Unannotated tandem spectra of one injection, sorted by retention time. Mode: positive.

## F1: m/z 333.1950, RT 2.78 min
BEGIN PEAKS
  105.037: 87
  107.054: 71
  109.033: 62
  119.057: 85
  131.057: 90
  133.072: 100
  145.074: 91
  157.075: 78
  159.091: 98
  171.094: 70
END PEAKS

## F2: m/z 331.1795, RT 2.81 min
BEGIN PEAKS
  105.038: 100
  107.054: 77
  119.056: 81
  131.058: 75
  133.073: 92
  143.059: 90
  145.075: 69
  157.076: 90
  159.091: 71
  169.077: 68
END PEAKS

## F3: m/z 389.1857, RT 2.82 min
BEGIN PEAKS
  133.073: 11
  187.089: 10
  326.200: 17
  344.212: 19
  357.155: 10
  371.170: 11
  373.188: 11
  387.173: 25
  387.204: 17
  389.185: 100
END PEAKS

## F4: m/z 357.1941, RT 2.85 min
BEGIN PEAKS
  93.038: 8
  105.037: 6
  109.070: 8
  133.074: 5
  145.075: 12
  151.088: 7
  159.097: 7
  171.094: 8
  355.177: 28
  357.194: 100
END PEAKS

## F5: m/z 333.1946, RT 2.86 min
BEGIN PEAKS
  105.037: 72
  119.056: 96
  131.057: 76
  133.073: 77
  145.074: 83
  147.054: 68
  157.077: 81
  159.092: 81
  161.071: 84
  175.088: 100
END PEAKS

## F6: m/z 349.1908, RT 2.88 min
BEGIN PEAKS
  105.038: 97
  119.056: 92
  131.057: 86
  145.075: 100
  149.069: 71
  157.076: 98
  159.092: 88
  161.071: 74
  171.093: 78
  197.112: 73
END PEAKS

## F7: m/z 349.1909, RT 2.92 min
BEGIN PEAKS
  105.037: 92
  107.053: 76
  131.057: 83
  133.073: 87
  135.052: 79
  143.059: 93
  145.075: 100
  157.077: 76
  161.071: 76
  171.092: 77
END PEAKS

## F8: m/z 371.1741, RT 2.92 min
BEGIN PEAKS
  133.073: 11
  135.052: 11
  145.075: 9
  159.093: 10
  179.072: 21
  188.021: 11
  220.078: 15
  326.199: 19
  369.157: 17
  371.175: 100
END PEAKS

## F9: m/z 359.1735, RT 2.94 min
BEGIN PEAKS
  105.038: 3
  107.053: 2
  131.056: 2
  133.073: 2
  157.077: 2
  159.093: 2
  161.074: 1
  165.090: 5
  357.194: 27
  359.173: 100
END PEAKS

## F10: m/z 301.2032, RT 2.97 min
BEGIN PEAKS
  105.038: 80
  107.053: 67
  119.056: 64
  131.058: 66
  145.075: 76
  147.091: 60
  149.070: 93
  157.075: 66
  159.092: 71
  175.089: 100
END PEAKS

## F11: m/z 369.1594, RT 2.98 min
BEGIN PEAKS
  105.037: 39
  107.054: 45
  119.057: 38
  123.051: 41
  133.073: 39
  145.075: 67
  147.053: 37
  157.075: 41
  188.022: 59
  369.155: 100
END PEAKS

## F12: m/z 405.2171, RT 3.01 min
BEGIN PEAKS
  93.036: 5
  119.056: 11
  125.031: 5
  171.095: 6
  233.100: 6
  357.165: 8
  371.174: 9
  403.201: 37
  403.258: 24
  405.218: 100
END PEAKS

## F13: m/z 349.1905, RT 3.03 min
BEGIN PEAKS
  105.038: 66
  107.054: 71
  119.056: 84
  131.057: 93
  133.074: 79
  145.075: 71
  147.091: 67
  157.076: 100
  161.071: 66
  171.093: 74
END PEAKS

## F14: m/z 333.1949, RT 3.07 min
BEGIN PEAKS
  105.038: 84
  107.054: 93
  131.057: 94
  133.073: 97
  135.052: 85
  143.058: 78
  145.075: 100
  149.070: 83
  159.092: 94
  161.072: 84
END PEAKS

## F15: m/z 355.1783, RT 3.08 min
BEGIN PEAKS
  95.016: 7
  95.052: 10
  105.038: 12
  142.049: 8
  143.059: 9
  145.037: 7
  173.106: 10
  183.013: 7
  353.159: 7
  355.178: 100
END PEAKS

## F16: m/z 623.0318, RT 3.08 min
BEGIN PEAKS
  331.945: 8
  393.962: 17
  413.969: 12
  415.966: 10
  455.982: 16
  475.989: 18
  477.986: 29
  540.004: 82
  558.015: 27
  623.032: 100
END PEAKS

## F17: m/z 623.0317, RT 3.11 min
BEGIN PEAKS
  393.963: 18
  413.969: 10
  415.966: 10
  455.983: 15
  475.989: 16
  477.984: 28
  540.005: 75
  541.006: 10
  558.013: 26
  623.033: 100
END PEAKS

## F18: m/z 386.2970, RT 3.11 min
BEGIN PEAKS
  107.041: 3
  119.055: 2
  120.049: 3
  121.059: 2
  145.075: 2
  177.128: 33
  178.133: 6
  218.169: 2
  316.215: 5
  386.297: 100
END PEAKS

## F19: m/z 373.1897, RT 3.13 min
BEGIN PEAKS
  133.073: 3
  135.052: 3
  157.075: 3
  163.050: 4
  169.080: 3
  355.178: 27
  356.182: 3
  357.191: 3
  371.174: 21
  373.189: 100
END PEAKS

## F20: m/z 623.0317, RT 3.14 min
BEGIN PEAKS
  331.944: 11
  393.963: 17
  413.970: 10
  455.982: 18
  475.989: 19
  477.985: 30
  540.004: 82
  541.006: 10
  558.015: 27
  623.032: 100
END PEAKS

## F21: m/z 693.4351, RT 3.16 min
BEGIN PEAKS
  357.194: 100
  358.197: 23
  359.210: 48
  360.213: 11
END PEAKS

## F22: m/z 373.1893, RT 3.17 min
BEGIN PEAKS
  107.052: 2
  161.071: 2
  243.119: 2
  285.169: 2
  343.174: 2
  355.177: 14
  356.179: 4
  357.200: 2
  371.174: 15
  373.189: 100
END PEAKS

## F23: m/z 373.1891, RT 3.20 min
BEGIN PEAKS
  145.073: 2
  163.050: 2
  175.085: 1
  321.123: 2
  343.176: 4
  353.162: 2
  355.179: 8
  356.182: 3
  371.173: 23
  373.189: 100
END PEAKS

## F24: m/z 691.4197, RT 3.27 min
BEGIN PEAKS
  355.178: 6
  357.194: 100
  358.197: 23
  359.208: 12
  373.189: 6
END PEAKS

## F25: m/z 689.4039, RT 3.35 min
BEGIN PEAKS
  355.178: 69
  356.182: 15
  357.194: 100
  358.197: 21
  359.207: 6
END PEAKS

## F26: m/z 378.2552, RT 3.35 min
BEGIN PEAKS
  93.036: 80
  119.055: 73
  133.074: 96
  143.059: 71
  145.074: 83
  147.090: 91
  157.077: 100
  173.074: 70
  175.089: 87
  177.068: 82
END PEAKS

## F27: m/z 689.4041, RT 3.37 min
BEGIN PEAKS
  355.178: 20
  356.182: 5
  357.194: 100
  358.198: 19
  359.208: 7
END PEAKS

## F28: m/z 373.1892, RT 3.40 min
BEGIN PEAKS
  93.037: 7
  107.054: 6
  109.034: 6
  145.075: 7
  327.147: 9
  343.175: 7
  355.175: 9
  371.174: 26
  371.229: 18
  373.190: 100
END PEAKS

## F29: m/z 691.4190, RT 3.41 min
BEGIN PEAKS
  355.178: 12
  357.194: 100
  358.198: 20
  359.209: 16
END PEAKS

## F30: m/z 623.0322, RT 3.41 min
BEGIN PEAKS
  393.962: 17
  413.970: 10
  415.967: 10
  455.982: 16
  475.989: 18
  477.986: 27
  540.004: 82
  541.007: 9
  558.016: 25
  623.032: 100
END PEAKS

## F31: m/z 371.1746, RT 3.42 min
BEGIN PEAKS
  105.037: 14
  121.072: 12
  145.073: 14
  159.091: 12
  327.182: 13
  329.185: 14
  343.181: 21
  355.176: 15
  369.194: 20
  371.175: 100
END PEAKS

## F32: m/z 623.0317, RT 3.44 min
BEGIN PEAKS
  331.944: 10
  393.963: 14
  413.968: 11
  415.965: 9
  455.983: 15
  475.989: 18
  477.984: 27
  540.004: 79
  558.016: 24
  623.032: 100
END PEAKS

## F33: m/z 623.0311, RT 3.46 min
BEGIN PEAKS
  331.943: 9
  393.963: 15
  413.969: 11
  415.964: 11
  455.983: 15
  475.989: 18
  477.985: 28
  540.003: 83
  558.013: 25
  623.031: 100
END PEAKS

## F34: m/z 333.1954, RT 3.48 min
BEGIN PEAKS
  105.037: 87
  119.055: 91
  131.057: 100
  133.073: 95
  145.075: 97
  159.092: 87
  161.070: 78
  162.067: 75
  171.092: 71
  175.089: 71
END PEAKS

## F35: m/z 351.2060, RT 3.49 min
BEGIN PEAKS
  107.054: 82
  119.056: 76
  133.074: 79
  145.074: 76
  147.053: 70
  157.075: 98
  159.092: 82
  163.051: 100
  171.092: 84
  177.068: 80
END PEAKS

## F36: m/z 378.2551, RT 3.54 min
BEGIN PEAKS
  105.037: 71
  119.055: 79
  121.071: 86
  133.074: 93
  147.090: 79
  157.077: 95
  159.092: 100
  161.070: 71
  163.050: 87
  171.094: 74
END PEAKS

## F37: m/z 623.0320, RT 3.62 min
BEGIN PEAKS
  393.963: 17
  413.971: 11
  415.967: 9
  455.981: 16
  475.989: 15
  477.985: 34
  540.003: 82
  541.006: 10
  558.015: 29
  623.032: 100
END PEAKS

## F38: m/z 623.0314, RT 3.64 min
BEGIN PEAKS
  393.963: 13
  413.971: 10
  415.966: 11
  455.982: 17
  475.989: 16
  477.986: 26
  540.004: 80
  541.006: 11
  558.015: 28
  623.033: 100
END PEAKS

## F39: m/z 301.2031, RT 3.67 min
BEGIN PEAKS
  105.038: 75
  107.054: 83
  131.057: 94
  133.074: 81
  143.058: 66
  145.075: 78
  147.090: 78
  157.076: 95
  159.093: 84
  175.088: 100
END PEAKS

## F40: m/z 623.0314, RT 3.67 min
BEGIN PEAKS
  331.942: 9
  393.963: 15
  413.970: 11
  415.968: 9
  455.983: 15
  475.989: 21
  477.986: 27
  540.004: 88
  558.015: 28
  623.032: 100
END PEAKS

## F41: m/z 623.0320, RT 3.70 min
BEGIN PEAKS
  331.942: 10
  393.961: 18
  413.967: 11
  415.964: 10
  455.981: 16
  475.990: 16
  477.984: 33
  540.004: 91
  558.015: 29
  623.032: 100
END PEAKS

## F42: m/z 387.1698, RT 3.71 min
BEGIN PEAKS
  105.039: 17
  147.054: 23
  188.021: 34
  227.085: 27
  339.181: 27
  341.165: 37
  343.173: 19
  355.174: 41
  385.187: 81
  387.175: 100
END PEAKS

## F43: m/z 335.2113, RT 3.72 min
BEGIN PEAKS
  105.038: 85
  107.054: 89
  119.056: 67
  131.057: 74
  133.072: 100
  145.075: 89
  159.092: 97
  165.066: 67
  171.093: 72
  175.089: 73
END PEAKS

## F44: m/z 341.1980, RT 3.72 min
BEGIN PEAKS
  107.052: 9
  117.041: 9
  119.056: 13
  131.057: 16
  147.089: 10
  159.085: 8
  197.072: 9
  225.104: 8
  339.179: 10
  341.197: 100
END PEAKS

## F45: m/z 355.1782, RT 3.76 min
BEGIN PEAKS
  119.055: 5
  131.056: 4
  143.058: 4
  145.075: 4
  159.094: 4
  163.050: 11
  173.112: 5
  177.069: 5
  314.201: 8
  355.178: 100
END PEAKS

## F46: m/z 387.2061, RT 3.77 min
BEGIN PEAKS
  124.992: 24
  285.168: 78
  286.172: 10
  387.206: 100
END PEAKS

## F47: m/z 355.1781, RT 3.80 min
BEGIN PEAKS
  105.038: 2
  133.073: 3
  157.076: 2
  163.051: 3
  171.094: 2
  175.091: 2
  177.067: 2
  209.111: 2
  314.201: 3
  355.178: 100
END PEAKS

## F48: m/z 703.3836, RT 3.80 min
BEGIN PEAKS
  311.150: 10
  325.130: 59
  326.133: 12
  339.147: 10
  353.162: 11
  355.178: 36
  356.182: 7
  371.174: 100
  372.178: 23
  373.188: 18
END PEAKS

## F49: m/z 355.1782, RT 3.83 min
BEGIN PEAKS
  105.038: 2
  107.053: 3
  119.056: 3
  147.090: 2
  163.052: 3
  171.094: 3
  187.051: 3
  195.066: 3
  314.204: 4
  355.178: 100
END PEAKS

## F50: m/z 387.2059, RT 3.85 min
BEGIN PEAKS
  95.052: 6
  109.070: 5
  124.992: 35
  285.168: 100
  286.172: 15
  385.188: 5
  387.205: 99
END PEAKS

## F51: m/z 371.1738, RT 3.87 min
BEGIN PEAKS
  188.022: 9
  311.149: 10
  325.130: 100
  326.133: 15
  339.146: 17
  353.163: 7
  371.174: 7
END PEAKS

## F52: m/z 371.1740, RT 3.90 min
BEGIN PEAKS
  188.022: 11
  203.123: 4
  311.150: 12
  325.130: 100
  326.131: 13
  339.146: 19
  353.162: 6
  371.175: 6
END PEAKS

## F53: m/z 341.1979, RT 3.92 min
BEGIN PEAKS
  95.052: 3
  105.037: 5
  107.053: 4
  143.058: 4
  145.075: 3
  157.079: 4
  175.090: 4
  259.080: 3
  339.180: 12
  341.196: 100
END PEAKS

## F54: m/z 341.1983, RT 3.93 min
BEGIN PEAKS
  93.036: 7
  105.038: 14
  119.055: 8
  121.071: 6
  131.058: 5
  145.074: 11
  147.088: 6
  149.071: 6
  339.180: 20
  341.198: 100
END PEAKS

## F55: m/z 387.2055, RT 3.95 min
BEGIN PEAKS
  121.071: 7
  131.055: 6
  139.084: 7
  143.057: 6
  212.142: 6
  285.171: 18
  325.133: 6
  356.209: 9
  385.185: 11
  387.207: 100
END PEAKS

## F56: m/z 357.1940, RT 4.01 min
BEGIN PEAKS
  105.037: 2
  109.032: 2
  119.054: 2
  131.059: 2
  147.089: 1
  159.091: 3
  189.103: 1
  223.051: 2
  355.177: 12
  357.194: 100
END PEAKS

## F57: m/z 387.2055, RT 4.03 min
BEGIN PEAKS
  105.037: 5
  107.053: 8
  124.992: 10
  145.075: 4
  285.168: 31
  305.158: 15
  355.176: 10
  356.180: 4
  385.193: 12
  387.206: 100
END PEAKS

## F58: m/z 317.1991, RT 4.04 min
BEGIN PEAKS
  105.038: 76
  107.054: 74
  109.033: 64
  119.056: 78
  131.058: 66
  133.073: 100
  143.059: 73
  145.074: 71
  157.075: 66
  159.092: 85
END PEAKS

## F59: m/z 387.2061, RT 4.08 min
BEGIN PEAKS
  124.992: 11
  135.054: 3
  285.169: 48
  286.172: 8
  355.180: 3
  387.206: 100
END PEAKS

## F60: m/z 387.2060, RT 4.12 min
BEGIN PEAKS
  124.992: 17
  285.168: 48
  286.173: 7
  327.184: 3
  387.206: 100
END PEAKS

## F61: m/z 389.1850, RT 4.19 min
BEGIN PEAKS
  143.058: 2
  157.074: 2
  161.070: 2
  285.166: 2
  314.200: 3
  346.168: 2
  371.179: 2
  387.166: 3
  387.208: 14
  389.185: 100
END PEAKS

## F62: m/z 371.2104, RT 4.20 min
BEGIN PEAKS
  119.055: 9
  121.072: 6
  133.074: 5
  171.094: 5
  173.076: 5
  177.128: 22
  300.223: 10
  327.148: 8
  355.177: 17
  371.210: 100
END PEAKS

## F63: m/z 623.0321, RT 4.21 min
BEGIN PEAKS
  393.964: 15
  415.966: 12
  455.983: 15
  475.990: 17
  477.984: 33
  540.004: 78
  541.006: 11
  558.017: 26
  621.417: 29
  623.031: 100
END PEAKS

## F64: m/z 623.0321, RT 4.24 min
BEGIN PEAKS
  393.963: 16
  413.970: 10
  415.964: 11
  455.982: 14
  475.988: 15
  477.986: 28
  540.003: 81
  558.015: 25
  621.419: 38
  623.031: 100
END PEAKS

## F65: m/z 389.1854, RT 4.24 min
BEGIN PEAKS
  93.038: 7
  105.037: 9
  117.040: 7
  145.074: 7
  183.093: 7
  259.114: 6
  357.168: 7
  387.168: 17
  387.206: 33
  389.184: 100
END PEAKS

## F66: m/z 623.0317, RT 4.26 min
BEGIN PEAKS
  393.962: 17
  413.971: 11
  455.981: 17
  475.990: 16
  477.985: 30
  540.004: 84
  541.007: 11
  558.015: 27
  621.420: 41
  623.033: 100
END PEAKS

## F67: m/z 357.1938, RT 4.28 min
BEGIN PEAKS
  119.054: 22
  161.030: 17
  217.102: 20
  229.101: 26
  243.120: 26
  257.133: 48
  258.106: 28
  325.165: 75
  355.180: 79
  357.194: 100
END PEAKS

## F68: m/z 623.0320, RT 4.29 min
BEGIN PEAKS
  393.963: 17
  413.971: 11
  415.966: 12
  455.984: 15
  475.989: 20
  477.985: 31
  540.005: 84
  558.015: 26
  621.418: 39
  623.032: 100
END PEAKS

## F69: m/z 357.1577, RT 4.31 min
BEGIN PEAKS
  105.038: 13
  107.053: 6
  133.073: 5
  135.052: 5
  137.068: 5
  243.119: 6
  257.135: 6
  325.165: 14
  355.177: 30
  357.157: 100
END PEAKS

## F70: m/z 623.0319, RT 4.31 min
BEGIN PEAKS
  393.962: 15
  413.971: 12
  455.984: 14
  475.990: 20
  477.985: 32
  540.004: 83
  541.008: 10
  558.015: 24
  621.417: 18
  623.033: 100
END PEAKS

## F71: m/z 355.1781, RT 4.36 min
BEGIN PEAKS
  91.019: 1
  105.039: 3
  130.972: 2
  135.053: 1
  149.069: 2
  163.052: 2
  183.095: 1
  257.137: 2
  339.181: 2
  355.177: 100
END PEAKS

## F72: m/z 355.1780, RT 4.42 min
BEGIN PEAKS
  111.051: 5
  130.974: 4
  143.069: 4
  145.072: 4
  147.057: 5
  147.091: 4
  149.033: 4
  163.051: 4
  169.073: 4
  355.178: 100
END PEAKS

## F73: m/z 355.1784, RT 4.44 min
BEGIN PEAKS
  105.040: 3
  123.051: 3
  145.077: 2
  151.087: 3
  163.051: 3
  227.123: 3
  255.118: 6
  327.178: 5
  353.161: 4
  355.178: 100
END PEAKS

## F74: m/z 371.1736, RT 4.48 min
BEGIN PEAKS
  111.050: 19
  149.070: 21
  173.076: 22
  177.071: 26
  186.043: 55
  199.051: 43
  213.067: 30
  214.069: 17
  339.184: 18
  369.194: 100
END PEAKS

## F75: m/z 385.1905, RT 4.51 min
BEGIN PEAKS
  107.054: 13
  131.057: 8
  145.074: 17
  197.110: 8
  341.200: 16
  342.199: 19
  343.199: 9
  355.147: 12
  373.160: 19
  385.191: 100
END PEAKS

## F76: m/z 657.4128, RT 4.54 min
BEGIN PEAKS
  339.183: 11
  341.198: 100
  342.202: 21
END PEAKS

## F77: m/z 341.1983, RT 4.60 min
BEGIN PEAKS
  109.033: 4
  133.073: 5
  137.032: 5
  145.076: 4
  171.094: 6
  173.110: 4
  339.182: 85
  341.198: 100
END PEAKS

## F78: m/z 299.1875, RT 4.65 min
BEGIN PEAKS
  105.038: 73
  107.054: 82
  119.056: 91
  131.057: 84
  133.073: 81
  145.075: 100
  157.077: 77
  159.092: 76
  197.111: 71
  281.176: 78
END PEAKS

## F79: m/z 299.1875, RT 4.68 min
BEGIN PEAKS
  105.038: 99
  107.054: 77
  109.034: 65
  119.056: 100
  131.057: 73
  133.073: 96
  145.075: 86
  149.070: 64
  161.072: 63
  175.089: 79
END PEAKS

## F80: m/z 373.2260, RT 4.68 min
BEGIN PEAKS
  119.055: 1
  121.070: 1
  133.075: 1
  145.077: 1
  157.074: 1
  159.053: 1
  177.068: 1
  371.178: 1
  371.208: 1
  373.226: 100
END PEAKS

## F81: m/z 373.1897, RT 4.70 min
BEGIN PEAKS
  105.038: 2
  107.052: 2
  135.053: 2
  157.077: 2
  183.095: 1
  187.129: 2
  209.113: 2
  370.191: 1
  371.207: 3
  373.190: 100
END PEAKS

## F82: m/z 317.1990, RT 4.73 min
BEGIN PEAKS
  105.038: 80
  107.054: 79
  119.055: 100
  131.057: 69
  133.073: 75
  145.074: 83
  157.075: 83
  159.092: 67
  161.071: 82
  177.069: 75
END PEAKS

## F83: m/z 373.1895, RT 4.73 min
BEGIN PEAKS
  121.034: 11
  131.057: 13
  159.055: 14
  159.091: 11
  161.073: 15
  163.052: 11
  197.110: 14
  371.175: 17
  371.208: 24
  373.189: 100
END PEAKS

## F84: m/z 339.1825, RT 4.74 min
BEGIN PEAKS
  93.038: 9
  107.054: 11
  109.031: 9
  133.072: 16
  147.090: 12
  157.077: 13
  159.092: 14
  161.071: 9
  337.159: 14
  339.182: 100
END PEAKS

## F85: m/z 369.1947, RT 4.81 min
BEGIN PEAKS
  93.036: 4
  143.058: 4
  145.076: 3
  149.068: 3
  159.091: 5
  161.072: 5
  325.131: 3
  341.163: 3
  355.949: 3
  369.194: 100
END PEAKS

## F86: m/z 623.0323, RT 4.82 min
BEGIN PEAKS
  393.963: 13
  413.970: 12
  415.964: 10
  455.981: 16
  475.989: 14
  477.985: 26
  540.003: 86
  541.006: 11
  558.014: 24
  623.032: 100
END PEAKS

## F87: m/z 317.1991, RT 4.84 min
BEGIN PEAKS
  105.038: 96
  107.054: 87
  119.056: 95
  133.073: 88
  145.074: 100
  147.090: 68
  159.092: 78
  161.071: 69
  171.093: 76
  175.088: 80
END PEAKS

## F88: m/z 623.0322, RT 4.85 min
BEGIN PEAKS
  393.964: 18
  413.969: 10
  415.966: 9
  455.982: 12
  475.990: 17
  477.986: 27
  540.004: 76
  541.003: 9
  558.016: 26
  623.032: 100
END PEAKS

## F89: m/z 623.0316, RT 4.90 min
BEGIN PEAKS
  331.943: 8
  393.965: 14
  413.968: 8
  415.964: 11
  455.983: 13
  475.990: 16
  477.984: 29
  540.003: 85
  558.014: 25
  623.031: 100
END PEAKS

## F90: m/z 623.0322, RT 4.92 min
BEGIN PEAKS
  331.941: 10
  393.963: 14
  413.970: 12
  455.984: 16
  475.988: 16
  477.985: 30
  540.003: 82
  541.006: 10
  558.015: 29
  623.032: 100
END PEAKS

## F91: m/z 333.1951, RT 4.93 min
BEGIN PEAKS
  107.054: 42
  119.056: 34
  131.058: 31
  133.073: 33
  135.052: 42
  145.074: 28
  147.053: 40
  149.070: 100
  161.071: 33
  175.089: 28
END PEAKS

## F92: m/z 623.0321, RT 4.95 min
BEGIN PEAKS
  393.963: 16
  413.972: 9
  415.965: 10
  455.981: 14
  475.991: 18
  477.984: 27
  540.003: 76
  541.010: 8
  558.014: 22
  623.031: 100
END PEAKS

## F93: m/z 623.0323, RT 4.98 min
BEGIN PEAKS
  393.963: 15
  413.970: 9
  415.966: 11
  455.985: 13
  475.988: 16
  477.986: 30
  540.003: 86
  541.005: 7
  558.015: 27
  623.031: 100
END PEAKS

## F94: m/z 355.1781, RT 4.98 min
BEGIN PEAKS
  105.039: 3
  115.025: 2
  119.054: 3
  121.072: 3
  144.059: 2
  145.076: 5
  171.094: 3
  187.003: 3
  225.107: 2
  355.177: 100
END PEAKS

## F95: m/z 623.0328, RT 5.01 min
BEGIN PEAKS
  331.942: 10
  393.962: 14
  413.967: 10
  415.967: 12
  455.982: 15
  475.988: 15
  477.985: 31
  540.004: 79
  558.016: 28
  623.031: 100
END PEAKS

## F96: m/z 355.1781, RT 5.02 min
BEGIN PEAKS
  105.037: 3
  119.054: 2
  124.058: 3
  133.072: 4
  164.997: 3
  202.082: 3
  235.044: 2
  257.062: 3
  327.181: 3
  355.179: 100
END PEAKS

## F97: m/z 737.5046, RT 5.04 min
BEGIN PEAKS
  161.071: 1
  177.072: 1
  339.181: 1
  355.178: 1
  417.151: 1
  427.301: 2
  428.312: 1
  735.381: 1
  737.504: 100
END PEAKS

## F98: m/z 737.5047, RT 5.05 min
BEGIN PEAKS
  369.194: 1
  371.175: 1
  373.184: 1
  385.189: 1
  387.206: 2
  388.211: 1
  389.186: 1
  427.299: 1
  735.373: 1
  737.505: 100
END PEAKS

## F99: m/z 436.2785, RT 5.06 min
BEGIN PEAKS
  105.038: 100
  141.063: 12
  214.104: 41
  228.121: 36
  242.137: 14
  268.153: 12
  294.172: 16
  368.212: 12
  418.267: 22
  436.279: 49
END PEAKS

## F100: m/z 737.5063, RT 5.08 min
BEGIN PEAKS
  175.092: 1
  341.195: 1
  357.192: 1
  371.174: 1
  373.184: 1
  383.207: 1
  387.202: 1
  389.186: 1
  419.201: 1
  737.505: 100
END PEAKS

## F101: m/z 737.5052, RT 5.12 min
BEGIN PEAKS
  337.166: 3
  341.195: 2
  355.179: 2
  371.213: 1
  387.170: 1
  389.183: 2
  419.211: 2
  734.448: 1
  735.411: 1
  737.504: 100
END PEAKS

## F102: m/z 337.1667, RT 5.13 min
BEGIN PEAKS
  105.039: 7
  109.033: 10
  119.056: 8
  131.056: 6
  133.073: 11
  143.057: 7
  157.077: 11
  175.123: 8
  183.096: 6
  337.165: 100
END PEAKS

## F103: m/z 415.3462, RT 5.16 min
BEGIN PEAKS
  70.027: 22
  115.056: 100
  116.040: 40
  133.069: 11
  141.039: 7
  158.056: 8
  379.323: 10
  380.310: 11
  397.334: 7
  398.321: 9
END PEAKS

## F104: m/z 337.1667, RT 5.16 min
BEGIN PEAKS
  93.036: 6
  95.014: 9
  105.036: 10
  109.033: 11
  133.073: 15
  145.073: 8
  147.054: 9
  173.075: 6
  201.142: 6
  337.166: 100
END PEAKS

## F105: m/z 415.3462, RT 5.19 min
BEGIN PEAKS
  70.027: 22
  115.056: 100
  116.040: 40
  133.069: 10
  141.039: 7
  158.056: 8
  361.310: 7
  379.324: 11
  380.311: 9
  398.318: 9
END PEAKS

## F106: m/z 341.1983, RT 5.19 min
BEGIN PEAKS
  105.039: 7
  107.054: 7
  121.071: 4
  149.068: 5
  157.076: 4
  185.110: 5
  187.090: 6
  323.192: 4
  339.183: 15
  341.197: 100
END PEAKS

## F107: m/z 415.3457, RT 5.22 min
BEGIN PEAKS
  70.027: 13
  115.056: 100
  116.040: 37
  116.058: 12
  133.071: 16
  361.310: 9
  380.303: 16
  397.336: 11
  398.323: 8
  415.348: 7
END PEAKS

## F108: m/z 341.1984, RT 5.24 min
BEGIN PEAKS
  105.038: 5
  117.041: 4
  133.074: 3
  157.078: 3
  171.096: 4
  182.085: 3
  215.127: 3
  274.221: 3
  339.181: 11
  341.198: 100
END PEAKS

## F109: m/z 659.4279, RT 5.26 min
BEGIN PEAKS
  339.182: 19
  340.186: 8
  341.198: 100
  342.202: 20
  343.210: 8
END PEAKS

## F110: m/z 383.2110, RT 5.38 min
BEGIN PEAKS
  135.056: 7
  149.071: 7
  323.184: 12
  339.182: 11
  340.183: 8
  341.200: 11
  353.190: 9
  381.191: 9
  381.227: 7
  383.211: 100
END PEAKS

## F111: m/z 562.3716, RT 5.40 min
BEGIN PEAKS
  104.075: 63
  105.078: 4
  132.074: 16
  562.372: 100
END PEAKS

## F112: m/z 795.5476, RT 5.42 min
BEGIN PEAKS
  440.253: 1
  795.547: 100
END PEAKS

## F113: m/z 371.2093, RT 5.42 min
BEGIN PEAKS
  111.049: 7
  133.070: 7
  135.057: 8
  147.093: 8
  171.094: 13
  247.917: 7
  252.159: 7
  353.953: 9
  369.198: 14
  371.211: 100
END PEAKS

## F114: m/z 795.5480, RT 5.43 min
BEGIN PEAKS
  383.209: 1
  795.549: 100
END PEAKS

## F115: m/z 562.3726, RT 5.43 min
BEGIN PEAKS
  104.075: 73
  105.076: 4
  132.074: 26
  562.372: 100
END PEAKS

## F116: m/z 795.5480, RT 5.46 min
BEGIN PEAKS
  337.166: 1
  381.206: 1
  476.260: 1
  488.267: 1
  489.275: 1
  795.548: 100
END PEAKS

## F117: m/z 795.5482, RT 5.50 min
BEGIN PEAKS
  315.191: 1
  323.186: 1
  339.176: 2
  340.187: 1
  359.151: 1
  369.174: 1
  381.190: 1
  499.314: 1
  793.554: 2
  795.549: 100
END PEAKS

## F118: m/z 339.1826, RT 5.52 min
BEGIN PEAKS
  93.034: 3
  109.073: 3
  131.057: 4
  133.073: 4
  145.074: 3
  161.072: 4
  171.093: 4
  173.107: 3
  187.090: 3
  339.182: 100
END PEAKS

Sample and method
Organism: Sarcophyton trocheliophorum
MS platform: maXis
Method: C18 reverse phase, ESI positive, maXis
Latitude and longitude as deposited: 7.31 N, 134.52 E
Extract: dichloromethane-methanol (1:1)
Material: soft coral tissue, dried
Data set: Sarcophyton coral samples from Palau
Accession: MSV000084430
